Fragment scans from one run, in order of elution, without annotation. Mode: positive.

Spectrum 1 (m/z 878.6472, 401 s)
mz:133.0875 ab:392; mz:177.1219 ab:461; mz:198.0788 ab:576; mz:259.1484 ab:484; mz:267.1726 ab:507; mz:291.1880 ab:438; mz:298.9471 ab:507; mz:313.2635 ab:484; mz:315.2795 ab:461; mz:373.2430 ab:438; mz:385.2920 ab:714; mz:422.3830 ab:438; mz:503.2776 ab:438; mz:553.3018 ab:622; mz:599.7360 ab:438; mz:643.8420 ab:484; mz:659.7392 ab:438; mz:701.3984 ab:369; mz:769.8912 ab:507; mz:858.3949 ab:484; mz:861.6080 ab:737; mz:862.6208 ab:945; mz:863.6196 ab:507; mz:875.4587 ab:438; mz:878.6376 ab:10000

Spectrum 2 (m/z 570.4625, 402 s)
mz:121.0626 ab:631; mz:133.0846 ab:2549; mz:155.1021 ab:534; mz:159.1166 ab:558; mz:161.0990 ab:558; mz:166.0881 ab:583; mz:168.1029 ab:510; mz:177.1091 ab:1456; mz:178.1180 ab:583; mz:183.2096 ab:1213; mz:188.0599 ab:631; mz:200.1295 ab:558; mz:207.1426 ab:583; mz:210.1119 ab:753; mz:221.1387 ab:1190; mz:222.9775 ab:534; mz:243.1539 ab:656; mz:265.1645 ab:947; mz:271.2513 ab:922; mz:277.1000 ab:510; mz:297.2371 ab:971; mz:309.1891 ab:777; mz:311.1802 ab:656; mz:315.2838 ab:801; mz:349.7081 ab:558; mz:371.2231 ab:1771; mz:372.2359 ab:777; mz:406.7598 ab:558; mz:427.2429 ab:607; mz:428.2709 ab:656; mz:480.8063 ab:583; mz:553.4270 ab:5947; mz:554.4371 ab:2063; mz:555.4426 ab:704; mz:568.4866 ab:510; mz:570.4542 ab:10000

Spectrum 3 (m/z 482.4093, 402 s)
mz:101.0969 ab:539; mz:113.1315 ab:562; mz:133.0864 ab:2014; mz:134.0887 ab:539; mz:146.0904 ab:539; mz:153.0882 ab:679; mz:175.1296 ab:609; mz:177.1100 ab:1124; mz:178.1097 ab:586; mz:183.2060 ab:984; mz:184.2137 ab:984; mz:195.1196 ab:960; mz:195.1822 ab:632; mz:199.1221 ab:773; mz:221.1381 ab:562; mz:228.2452 ab:539; mz:234.1795 ab:562; mz:239.1496 ab:515; mz:247.1634 ab:539; mz:271.2599 ab:1335; mz:283.1729 ab:6606; mz:284.1748 ab:890; mz:285.1790 ab:726; mz:297.1622 ab:562; mz:314.9160 ab:539; mz:315.2856 ab:1288; mz:384.7458 ab:820; mz:395.2217 ab:562; mz:399.3074 ab:726; mz:400.3042 ab:562; mz:422.3584 ab:609; mz:456.2133 ab:539; mz:465.3771 ab:10000; mz:466.3786 ab:2201; mz:467.3811 ab:1405; mz:482.4028 ab:1826

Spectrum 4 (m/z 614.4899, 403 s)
mz:113.1294 ab:229; mz:127.1492 ab:286; mz:133.0848 ab:894; mz:141.1127 ab:264; mz:146.0904 ab:252; mz:161.0914 ab:309; mz:165.0801 ab:240; mz:171.1142 ab:275; mz:177.1113 ab:756; mz:178.1190 ab:298; mz:221.1404 ab:401; mz:227.1173 ab:286; mz:230.1506 ab:240; mz:231.2044 ab:240; mz:255.2299 ab:870; mz:265.1635 ab:756; mz:309.1911 ab:344; mz:315.2881 ab:538; mz:325.1967 ab:710; mz:327.1968 ab:264; mz:360.3228 ab:264; mz:365.1369 ab:252; mz:371.2249 ab:332; mz:381.3256 ab:240; mz:397.2426 ab:389; mz:415.2497 ab:2336; mz:416.2604 ab:550; mz:420.7950 ab:264; mz:447.3770 ab:321; mz:471.2275 ab:309; mz:509.4067 ab:367; mz:553.4121 ab:378; mz:594.7752 ab:286; mz:597.4564 ab:3252; mz:598.4588 ab:1146; mz:614.4828 ab:10000

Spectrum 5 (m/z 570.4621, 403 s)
mz:97.1036 ab:580; mz:109.0663 ab:456; mz:115.0833 ab:435; mz:127.1486 ab:414; mz:133.0857 ab:1532; mz:141.1089 ab:476; mz:160.1139 ab:414; mz:163.0226 ab:497; mz:167.1043 ab:518; mz:177.1124 ab:787; mz:184.2164 ab:456; mz:210.1234 ab:518; mz:221.1342 ab:621; mz:233.0734 ab:518; mz:249.1836 ab:518; mz:262.1303 ab:621; mz:267.2603 ab:414; mz:271.2609 ab:807; mz:303.6820 ab:435; mz:315.2874 ab:931; mz:316.2903 ab:435; mz:322.1831 ab:414; mz:325.1989 ab:435; mz:327.1953 ab:807; mz:354.2294 ab:435; mz:357.2062 ab:456; mz:371.2251 ab:2380; mz:377.2716 ab:435; mz:377.3233 ab:683; mz:469.7440 ab:476; mz:553.4292 ab:7725; mz:554.4336 ab:3499; mz:555.4301 ab:600; mz:568.3540 ab:600; mz:568.4158 ab:600; mz:570.4556 ab:10000

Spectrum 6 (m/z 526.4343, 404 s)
mz:105.0707 ab:417; mz:128.1460 ab:496; mz:133.0853 ab:1627; mz:134.0874 ab:1012; mz:135.1165 ab:456; mz:146.0954 ab:555; mz:177.1148 ab:1349; mz:183.2093 ab:536; mz:193.1765 ab:417; mz:195.1216 ab:456; mz:209.1519 ab:536; mz:221.1418 ab:575; mz:222.1463 ab:952; mz:227.1647 ab:417; mz:228.0923 ab:496; mz:243.1573 ab:476; mz:253.1128 ab:516; mz:265.1624 ab:754; mz:271.2577 ab:674; mz:283.1770 ab:774; mz:315.2946 ab:1409; mz:316.2929 ab:873; mz:319.2318 ab:417; mz:327.1999 ab:3413; mz:328.2031 ab:1052; mz:329.1957 ab:417; mz:345.2501 ab:456; mz:380.1582 ab:476; mz:443.3357 ab:516; mz:444.3346 ab:714; mz:465.3686 ab:496; mz:492.3613 ab:436; mz:509.4034 ab:10000; mz:510.4059 ab:3057; mz:511.4130 ab:536; mz:526.4302 ab:6865

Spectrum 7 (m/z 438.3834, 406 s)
mz:109.0621 ab:409; mz:125.0633 ab:426; mz:127.1531 ab:568; mz:133.0843 ab:2629; mz:141.1089 ab:409; mz:151.0973 ab:710; mz:177.1109 ab:817; mz:188.1281 ab:568; mz:195.1218 ab:853; mz:199.1239 ab:462; mz:221.1371 ab:746; mz:239.1470 ab:10000; mz:240.1490 ab:2273; mz:241.1560 ab:426; mz:242.1505 ab:426; mz:242.1969 ab:409; mz:265.1842 ab:409; mz:353.2118 ab:462; mz:355.2773 ab:728; mz:421.3510 ab:8721; mz:422.3570 ab:3091; mz:423.3504 ab:533; mz:438.3789 ab:870

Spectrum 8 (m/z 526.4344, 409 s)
mz:133.0853 ab:1306; mz:135.1161 ab:421; mz:143.1068 ab:745; mz:163.1089 ab:660; mz:177.1097 ab:1742; mz:183.2090 ab:1124; mz:195.1196 ab:548; mz:221.1361 ab:1124; mz:265.1591 ab:590; mz:271.2610 ab:1124; mz:283.1715 ab:492; mz:309.1952 ab:674; mz:315.2874 ab:815; mz:316.2928 ab:450; mz:327.1994 ab:4622; mz:328.2023 ab:871; mz:489.3628 ab:421; mz:509.4027 ab:10000; mz:510.4085 ab:2725; mz:511.4043 ab:745; mz:526.4304 ab:6782

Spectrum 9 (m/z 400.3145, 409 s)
mz:111.0068 ab:1980; mz:116.0879 ab:660; mz:129.0176 ab:5451; mz:139.0026 ab:764; mz:157.0114 ab:4097; mz:175.0270 ab:695; mz:185.0799 ab:8126; mz:186.0834 ab:799; mz:189.0427 ab:764; mz:203.0924 ab:834; mz:213.0738 ab:3646; mz:214.0321 ab:695; mz:217.0326 ab:4549; mz:217.1410 ab:729; mz:231.0818 ab:521; mz:255.2712 ab:903; mz:259.1538 ab:5903; mz:269.1413 ab:1250; mz:273.0952 ab:625; mz:281.2426 ab:1181; mz:294.1164 ab:868; mz:296.2939 ab:521; mz:312.1735 ab:695; mz:329.1565 ab:729; mz:336.2802 ab:729; mz:339.2492 ab:834; mz:347.2993 ab:660; mz:361.2162 ab:660; mz:381.3070 ab:451; mz:397.2781 ab:486; mz:397.8614 ab:660; mz:398.2684 ab:1111; mz:400.3100 ab:10000

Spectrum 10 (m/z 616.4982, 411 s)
mz:133.0845 ab:2021; mz:177.1110 ab:1058; mz:221.1338 ab:923; mz:265.1631 ab:415; mz:371.2336 ab:402; mz:415.2513 ab:2262; mz:416.2552 ab:923; mz:597.4576 ab:5366; mz:598.4601 ab:1606; mz:599.4617 ab:602; mz:614.4838 ab:10000; mz:616.4901 ab:1593

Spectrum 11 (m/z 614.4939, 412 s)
mz:131.0690 ab:472; mz:133.0863 ab:1602; mz:135.0446 ab:472; mz:141.1100 ab:493; mz:177.1110 ab:1294; mz:178.1146 ab:842; mz:183.2085 ab:1212; mz:205.1457 ab:513; mz:215.0719 ab:493; mz:221.1358 ab:2095; mz:222.1414 ab:698; mz:227.2014 ab:555; mz:265.1619 ab:698; mz:271.2583 ab:575; mz:272.2632 ab:719; mz:289.2747 ab:472; mz:301.1308 ab:493; mz:309.1876 ab:1150; mz:315.2869 ab:1397; mz:316.2895 ab:719; mz:327.2011 ab:575; mz:353.2138 ab:698; mz:365.1324 ab:719; mz:371.2214 ab:1622; mz:415.2527 ab:4600; mz:416.2539 ab:1705; mz:454.7287 ab:534; mz:510.4038 ab:596; mz:553.4338 ab:657; mz:597.4564 ab:10000; mz:598.4614 ab:4807; mz:599.4642 ab:883; mz:599.6928 ab:513; mz:611.3878 ab:534; mz:611.7199 ab:513; mz:611.9609 ab:493

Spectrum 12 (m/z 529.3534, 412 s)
mz:109.0988 ab:815; mz:127.1487 ab:690; mz:133.0854 ab:2539; mz:134.9568 ab:690; mz:135.0885 ab:753; mz:141.1657 ab:721; mz:161.1118 ab:690; mz:175.1561 ab:721; mz:177.1115 ab:2539; mz:178.1155 ab:847; mz:183.2083 ab:909; mz:196.1307 ab:690; mz:207.1400 ab:721; mz:239.1441 ab:878; mz:240.1594 ab:721; mz:261.1385 ab:690; mz:265.1651 ab:690; mz:266.1779 ab:721; mz:271.2674 ab:847; mz:283.1754 ab:1223; mz:290.1308 ab:753; mz:309.1850 ab:690; mz:313.2152 ab:972; mz:327.1990 ab:10000; mz:328.2025 ab:4263; mz:397.2682 ab:1191; mz:413.2644 ab:815; mz:414.2630 ab:690; mz:483.3505 ab:753; mz:509.4023 ab:6240; mz:510.4067 ab:7617; mz:511.4125 ab:1755; mz:526.4310 ab:7432; mz:527.3907 ab:2225; mz:527.4348 ab:4419; mz:529.3480 ab:5454

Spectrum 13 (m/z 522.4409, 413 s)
mz:95.0492 ab:571; mz:133.0861 ab:1116; mz:133.8711 ab:595; mz:135.1107 ab:1092; mz:139.1062 ab:645; mz:143.1064 ab:546; mz:144.1099 ab:546; mz:145.1206 ab:10000; mz:146.1255 ab:794; mz:173.1312 ab:645; mz:177.1128 ab:968; mz:189.1650 ab:769; mz:191.1810 ab:595; mz:217.1775 ab:2208; mz:221.1429 ab:620; mz:229.1734 ab:620; mz:239.1454 ab:546; mz:265.2328 ab:571; mz:281.1674 ab:869; mz:284.1909 ab:645; mz:289.2373 ab:3027; mz:295.1710 ab:571; mz:307.1671 ab:571; mz:315.1823 ab:918; mz:327.1985 ab:3821; mz:361.2860 ab:745; mz:421.3485 ab:745; mz:422.3521 ab:745; mz:443.3345 ab:4714; mz:444.3392 ab:2333; mz:489.3569 ab:894; mz:498.4811 ab:571; mz:505.4090 ab:1687; mz:509.4022 ab:7817; mz:519.3629 ab:546; mz:522.4388 ab:720

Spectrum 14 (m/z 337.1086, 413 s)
mz:95.0841 ab:428; mz:139.1086 ab:354; mz:174.9876 ab:447; mz:197.9949 ab:354; mz:213.2098 ab:466; mz:219.0351 ab:316; mz:223.1468 ab:391; mz:247.2479 ab:410; mz:260.1577 ab:466; mz:295.1232 ab:410; mz:299.1947 ab:372; mz:300.2620 ab:707; mz:305.2432 ab:447; mz:313.1444 ab:540; mz:315.1384 ab:410; mz:315.1631 ab:354; mz:335.1838 ab:372; mz:335.2497 ab:335; mz:337.1036 ab:10000

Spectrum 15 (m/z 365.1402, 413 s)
mz:97.9651 ab:3958; mz:109.0434 ab:5000; mz:119.0674 ab:4375; mz:142.9404 ab:4167; mz:175.1428 ab:3958; mz:189.1221 ab:4375; mz:193.1129 ab:3958; mz:208.2113 ab:3958; mz:225.1590 ab:3958; mz:243.0982 ab:10000; mz:279.1549 ab:3125; mz:297.1718 ab:3750; mz:308.3006 ab:3958; mz:316.6932 ab:4167; mz:330.1904 ab:3958; mz:344.2206 ab:3542

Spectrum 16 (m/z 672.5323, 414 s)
mz:101.0929 ab:737; mz:115.1113 ab:3398; mz:117.0904 ab:793; mz:120.9533 ab:567; mz:133.0993 ab:623; mz:142.9363 ab:595; mz:158.1056 ab:623; mz:172.1118 ab:822; mz:172.9553 ab:538; mz:173.1513 ab:2634; mz:174.1540 ab:1020; mz:175.1277 ab:1048; mz:198.0089 ab:595; mz:211.2403 ab:567; mz:231.1919 ab:2690; mz:232.2010 ab:878; mz:233.1770 ab:1020; mz:267.2311 ab:652; mz:277.1431 ab:567; mz:289.2374 ab:850; mz:290.2389 ab:878; mz:326.1494 ab:595; mz:331.1890 ab:963; mz:341.0954 ab:567; mz:349.2569 ab:595; mz:391.8014 ab:567; mz:407.2978 ab:878; mz:423.3398 ab:567; mz:457.2332 ab:595; mz:466.2860 ab:595; mz:471.3743 ab:567; mz:575.4146 ab:1020; mz:655.4943 ab:1898; mz:656.4929 ab:906; mz:662.9502 ab:652; mz:672.5274 ab:10000

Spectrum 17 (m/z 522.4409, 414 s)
mz:107.0826 ab:709; mz:109.0988 ab:747; mz:110.0631 ab:460; mz:115.0726 ab:441; mz:125.0932 ab:1053; mz:133.0869 ab:881; mz:143.1053 ab:766; mz:145.1213 ab:10000; mz:146.1246 ab:651; mz:151.0020 ab:441; mz:153.0883 ab:421; mz:175.1339 ab:479; mz:179.0878 ab:498; mz:187.1586 ab:460; mz:189.1685 ab:460; mz:193.1533 ab:498; mz:198.1432 ab:479; mz:205.1189 ab:479; mz:217.1763 ab:594; mz:221.1332 ab:862; mz:239.1512 ab:536; mz:249.1774 ab:441; mz:283.1769 ab:536; mz:289.2360 ab:747; mz:315.2934 ab:690; mz:327.1996 ab:3679; mz:361.2959 ab:555; mz:365.1255 ab:460; mz:422.3567 ab:460; mz:443.3321 ab:4023; mz:444.3357 ab:881; mz:477.0850 ab:460; mz:505.4087 ab:709; mz:506.4112 ab:900; mz:509.4008 ab:3928; mz:510.3892 ab:575

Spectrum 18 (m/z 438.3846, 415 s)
mz:97.1032 ab:431; mz:133.0863 ab:2620; mz:135.0977 ab:415; mz:177.1103 ab:1177; mz:183.2096 ab:481; mz:195.1209 ab:796; mz:227.2356 ab:481; mz:229.2089 ab:663; mz:239.1472 ab:10000; mz:240.1476 ab:995; mz:271.2637 ab:647; mz:315.2895 ab:431; mz:316.2936 ab:580; mz:421.3511 ab:7993; mz:422.3506 ab:1227; mz:423.3703 ab:829; mz:438.3788 ab:514

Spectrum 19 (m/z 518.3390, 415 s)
mz:125.1301 ab:529; mz:145.1213 ab:1940; mz:177.0896 ab:2771; mz:178.1154 ab:479; mz:179.1065 ab:504; mz:227.2432 ab:554; mz:230.9325 ab:479; mz:234.9348 ab:579; mz:239.1484 ab:983; mz:271.2614 ab:579; mz:275.1444 ab:579; mz:281.2525 ab:579; mz:287.1211 ab:529; mz:311.2084 ab:479; mz:377.2679 ab:731; mz:395.0984 ab:504; mz:396.1384 ab:529; mz:411.2454 ab:579; mz:421.3500 ab:10000; mz:421.4439 ab:504; mz:422.3559 ab:2141; mz:423.3544 ab:706; mz:424.3672 ab:504; mz:438.3740 ab:3601; mz:439.3780 ab:1260; mz:516.3611 ab:680

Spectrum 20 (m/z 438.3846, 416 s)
mz:100.0701 ab:534; mz:109.1016 ab:557; mz:131.9435 ab:487; mz:133.0842 ab:1857; mz:134.0851 ab:557; mz:142.9666 ab:487; mz:151.1008 ab:511; mz:171.1823 ab:557; mz:177.1124 ab:603; mz:189.1631 ab:441; mz:195.1211 ab:882; mz:207.1713 ab:464; mz:219.1496 ab:464; mz:221.1338 ab:975; mz:222.1412 ab:626; mz:239.1481 ab:10000; mz:239.2727 ab:464; mz:240.1525 ab:696; mz:241.1591 ab:441; mz:253.1790 ab:719; mz:257.2339 ab:441; mz:271.2623 ab:511; mz:276.2337 ab:580; mz:281.1658 ab:464; mz:306.1087 ab:511; mz:307.2019 ab:441; mz:328.2604 ab:441; mz:333.1667 ab:487; mz:377.3257 ab:487; mz:421.3504 ab:7075; mz:421.4346 ab:719; mz:422.3518 ab:2437; mz:423.3573 ab:696

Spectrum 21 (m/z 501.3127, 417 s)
mz:118.0950 ab:748; mz:133.0868 ab:1371; mz:141.1135 ab:623; mz:143.0853 ab:779; mz:143.1044 ab:841; mz:158.1300 ab:810; mz:167.1067 ab:748; mz:169.0812 ab:717; mz:171.1052 ab:685; mz:177.0890 ab:1495; mz:181.0753 ab:748; mz:183.1143 ab:623; mz:183.2084 ab:1246; mz:197.0977 ab:717; mz:203.1728 ab:623; mz:221.1370 ab:654; mz:234.9345 ab:810; mz:239.1474 ab:1309; mz:241.1565 ab:717; mz:245.0611 ab:654; mz:248.1551 ab:717; mz:271.2258 ab:717; mz:271.2572 ab:2150; mz:297.1929 ab:717; mz:315.2758 ab:654; mz:322.2328 ab:654; mz:393.2231 ab:685; mz:397.1765 ab:934; mz:415.1762 ab:1184; mz:421.3509 ab:10000; mz:422.3539 ab:1339; mz:423.3552 ab:654; mz:433.1824 ab:717; mz:452.1243 ab:654; mz:498.3622 ab:1371; mz:499.3781 ab:2305

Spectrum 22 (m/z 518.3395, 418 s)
mz:105.0346 ab:854; mz:116.0835 ab:1138; mz:131.0792 ab:894; mz:133.0794 ab:894; mz:177.0879 ab:854; mz:177.1133 ab:1097; mz:178.0902 ab:854; mz:181.1154 ab:894; mz:182.1470 ab:772; mz:185.1322 ab:894; mz:199.0228 ab:813; mz:215.1241 ab:894; mz:221.1405 ab:935; mz:228.2361 ab:894; mz:233.0945 ab:894; mz:233.1576 ab:772; mz:233.1749 ab:1219; mz:257.1677 ab:813; mz:271.2569 ab:732; mz:281.2438 ab:651; mz:291.2184 ab:935; mz:309.1841 ab:772; mz:342.6979 ab:935; mz:347.2992 ab:772; mz:349.2508 ab:854; mz:382.2149 ab:813; mz:421.3487 ab:10000; mz:421.7945 ab:772; mz:422.3564 ab:1910; mz:423.3628 ab:1301; mz:438.1772 ab:1016; mz:438.3745 ab:4634; mz:439.3773 ab:732; mz:479.2022 ab:772; mz:515.3699 ab:772; mz:516.2634 ab:772

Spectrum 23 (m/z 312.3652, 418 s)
mz:93.0650 ab:5672; mz:105.0339 ab:7027; mz:133.1083 ab:6215; mz:149.0581 ab:10000; mz:173.1199 ab:6484; mz:199.1434 ab:5403; mz:251.1267 ab:5946; mz:271.2592 ab:5403; mz:293.1657 ab:5672; mz:294.9044 ab:5672; mz:296.3061 ab:3782

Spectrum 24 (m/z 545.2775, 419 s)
mz:123.0405 ab:297; mz:134.1058 ab:260; mz:141.1349 ab:297; mz:142.9344 ab:557; mz:147.1183 ab:285; mz:155.1392 ab:309; mz:221.1298 ab:260; mz:227.1352 ab:260; mz:232.1200 ab:334; mz:239.1456 ab:285; mz:243.1570 ab:285; mz:265.1130 ab:260; mz:271.1618 ab:260; mz:271.2628 ab:384; mz:273.1664 ab:384; mz:283.1721 ab:532; mz:284.1832 ab:309; mz:285.1838 ab:285; mz:315.2855 ab:470; mz:329.2067 ab:433; mz:330.2234 ab:322; mz:365.2318 ab:285; mz:369.2461 ab:297; mz:371.2210 ab:433; mz:387.2448 ab:384; mz:397.2906 ab:285; mz:403.2531 ab:322; mz:441.3175 ab:309; mz:465.3751 ab:2983; mz:466.3875 ab:779; mz:467.3749 ab:334; mz:483.3939 ab:322; mz:490.4041 ab:272; mz:543.1815 ab:334; mz:543.3317 ab:408; mz:545.2698 ab:10000

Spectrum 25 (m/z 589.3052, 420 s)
mz:131.0059 ab:98; mz:133.0847 ab:113; mz:142.0102 ab:127; mz:142.9376 ab:400; mz:151.0357 ab:180; mz:193.0441 ab:104; mz:195.0607 ab:113; mz:221.0750 ab:98; mz:229.2155 ab:93; mz:237.0647 ab:98; mz:239.0848 ab:258; mz:240.0885 ab:101; mz:265.0978 ab:203; mz:268.1714 ab:96; mz:282.1218 ab:156; mz:283.1170 ab:122; mz:285.1740 ab:145; mz:289.2104 ab:125; mz:333.2412 ab:90; mz:337.1038 ab:177; mz:371.2934 ab:110; mz:377.2650 ab:214; mz:380.3082 ab:104; mz:469.3484 ab:603; mz:470.3547 ab:226; mz:485.3441 ab:362; mz:486.3440 ab:116; mz:509.3461 ab:255; mz:510.3503 ab:96; mz:510.4349 ab:742; mz:511.4388 ab:258; mz:528.3474 ab:139; mz:546.3586 ab:211; mz:551.3666 ab:214; mz:569.3712 ab:414; mz:589.2983 ab:10000

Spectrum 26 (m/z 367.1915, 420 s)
mz:285.1346 ab:1133; mz:287.1257 ab:512; mz:303.1480 ab:590; mz:304.1389 ab:590; mz:321.1549 ab:419; mz:326.1558 ab:497; mz:339.1641 ab:901; mz:344.1679 ab:605; mz:365.1348 ab:10000; mz:365.2126 ab:714; mz:365.2661 ab:1257

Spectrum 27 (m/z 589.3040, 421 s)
mz:95.0803 ab:207; mz:97.1013 ab:199; mz:99.0406 ab:242; mz:107.0050 ab:199; mz:133.0886 ab:398; mz:142.9377 ab:458; mz:177.1079 ab:510; mz:179.0667 ab:216; mz:195.0615 ab:372; mz:239.0857 ab:605; mz:241.1031 ab:190; mz:266.1048 ab:207; mz:274.1824 ab:190; mz:276.1612 ab:199; mz:309.1287 ab:285; mz:319.1465 ab:225; mz:327.1956 ab:207; mz:333.2433 ab:259; mz:337.1043 ab:294; mz:341.2426 ab:216; mz:377.2629 ab:233; mz:422.2467 ab:216; mz:465.3111 ab:207; mz:469.3511 ab:337; mz:470.3531 ab:294; mz:485.3497 ab:207; mz:509.4006 ab:1063; mz:510.4059 ab:424; mz:510.4374 ab:1193; mz:511.4314 ab:225; mz:546.3634 ab:424; mz:551.3561 ab:216; mz:567.3758 ab:225; mz:569.3781 ab:259; mz:587.3919 ab:233; mz:589.2975 ab:10000

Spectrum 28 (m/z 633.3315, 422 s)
mz:102.0648 ab:247; mz:117.0904 ab:273; mz:118.0973 ab:196; mz:142.9366 ab:452; mz:155.0948 ab:222; mz:166.0882 ab:213; mz:210.1149 ab:273; mz:221.0784 ab:597; mz:221.1381 ab:205; mz:222.1472 ab:264; mz:232.1305 ab:213; mz:239.0889 ab:392; mz:243.1212 ab:418; mz:243.1541 ab:205; mz:265.0962 ab:299; mz:271.2542 ab:230; mz:283.1111 ab:290; mz:301.1341 ab:205; mz:309.1810 ab:333; mz:329.3098 ab:324; mz:337.1028 ab:358; mz:371.7892 ab:230; mz:469.3423 ab:273; mz:513.3726 ab:999; mz:525.3246 ab:350; mz:529.3611 ab:307; mz:553.4261 ab:529; mz:554.4379 ab:358; mz:622.9338 ab:333; mz:623.4450 ab:350; mz:623.9473 ab:230; mz:625.4100 ab:299; mz:629.2607 ab:230; mz:630.2427 ab:546; mz:631.4390 ab:384; mz:633.3243 ab:10000

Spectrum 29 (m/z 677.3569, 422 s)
mz:131.1090 ab:294; mz:142.9383 ab:255; mz:144.0741 ab:255; mz:156.1314 ab:255; mz:177.0530 ab:319; mz:203.1391 ab:294; mz:221.1408 ab:358; mz:239.0856 ab:587; mz:240.1623 ab:319; mz:243.1205 ab:307; mz:265.0998 ab:600; mz:280.2465 ab:485; mz:283.1040 ab:370; mz:309.1278 ab:600; mz:336.2148 ab:281; mz:337.1070 ab:1060; mz:365.1320 ab:881; mz:377.2540 ab:409; mz:381.2792 ab:268; mz:392.2227 ab:281; mz:439.2021 ab:281; mz:465.3190 ab:421; mz:469.3468 ab:268; mz:488.3372 ab:268; mz:503.3002 ab:281; mz:513.3766 ab:268; mz:557.3986 ab:3000; mz:558.4119 ab:1622; mz:560.3345 ab:307; mz:573.4001 ab:447; mz:576.4169 ab:881; mz:577.4235 ab:332; mz:627.3072 ab:332; mz:674.9056 ab:268; mz:675.4612 ab:945; mz:677.3492 ab:10000

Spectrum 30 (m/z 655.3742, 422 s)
mz:115.1068 ab:583; mz:133.0848 ab:729; mz:135.1139 ab:641; mz:138.0998 ab:699; mz:144.0741 ab:671; mz:177.1112 ab:1195; mz:179.1038 ab:583; mz:199.1257 ab:583; mz:210.1149 ab:641; mz:216.9185 ab:641; mz:220.0718 ab:583; mz:220.1308 ab:758; mz:243.1107 ab:612; mz:255.1665 ab:641; mz:279.1692 ab:787; mz:280.9359 ab:671; mz:317.6989 ab:671; mz:318.2023 ab:641; mz:365.1349 ab:875; mz:406.7983 ab:583; mz:470.3304 ab:583; mz:487.7662 ab:729; mz:531.3855 ab:2216; mz:532.3944 ab:845; mz:554.4707 ab:729; mz:570.4467 ab:1078; mz:572.4609 ab:904; mz:574.9521 ab:641; mz:575.4134 ab:10000; mz:576.4168 ab:3149; mz:577.4269 ab:787; mz:605.4025 ab:641; mz:621.4061 ab:583; mz:644.4428 ab:729; mz:645.9556 ab:729; mz:653.4635 ab:1487

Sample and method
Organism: Homo sapiens
MS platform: maXis
Study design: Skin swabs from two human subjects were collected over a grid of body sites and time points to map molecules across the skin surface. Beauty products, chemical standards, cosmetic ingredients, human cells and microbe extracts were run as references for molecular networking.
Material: skin swab
Study: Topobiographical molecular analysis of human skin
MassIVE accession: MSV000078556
